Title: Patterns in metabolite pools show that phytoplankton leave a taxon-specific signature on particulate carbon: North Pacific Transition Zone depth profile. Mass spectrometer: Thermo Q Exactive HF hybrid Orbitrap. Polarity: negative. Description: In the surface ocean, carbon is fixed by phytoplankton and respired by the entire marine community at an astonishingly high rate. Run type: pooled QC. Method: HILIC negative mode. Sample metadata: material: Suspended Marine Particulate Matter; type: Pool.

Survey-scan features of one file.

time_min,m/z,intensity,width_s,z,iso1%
0.08,116.034,4.6e5,4,-,-
0.08,148.016,1.8e5,5,-,-
0.08,143.034,1.5e5,21,-,-
0.10,103.003,4.2e5,6,-,-
0.10,114.933,3.5e5,21,-,-
0.11,143.915,3.4e5,4,-,-
0.11,100.985,3.4e5,7,-,-
0.11,98.966,3.1e5,5,-,-
0.11,125.899,2.7e5,6,-,-
0.11,61.017,2.6e5,6,-,-
0.11,60.974,2.0e5,7,-,-
0.11,94.913,1.9e5,12,-,-
0.11,165.019,1.3e5,4,-,-
0.13,61.027,4.2e5,27,-,-
0.13,82.953,2.1e5,8,-,-
0.16,227.631,3.1e5,11,-,-
0.16,158.911,2.6e5,19,-,-
0.16,212.835,1.5e5,9,-,-
0.16,130.930,1.2e5,11,-,-
0.17,152.035,1.3e5,7,-,-
0.19,160.911,2.2e5,10,-,-
0.21,250.037,1.2e5,5,-,-
0.22,60.978,1.4e5,8,-,-
0.24,210.059,2.6e5,8,-,-
0.24,171.066,1.4e5,9,-,-
0.24,167.054,1.1e5,6,-,-
0.25,60.957,3.1e5,15,-,-
0.28,158.008,1.3e5,14,-,-
0.31,227.622,2.5e5,18,-,-
0.33,328.017,1.2e5,9,-,-
0.35,199.170,2.0e5,27,-,-
0.35,82.040,1.5e5,5,-,-
0.35,151.039,1.4e5,19,-,-
0.36,215.074,1.9e5,12,-,-
0.36,157.015,1.7e5,12,-,-
0.39,249.970,1.6e5,24,-,-
0.44,194.906,1.5e5,19,-,-
0.44,125.899,1.4e5,8,-,-
0.45,143.071,1.2e5,9,-,-
0.47,60.976,2.2e5,7,-,-
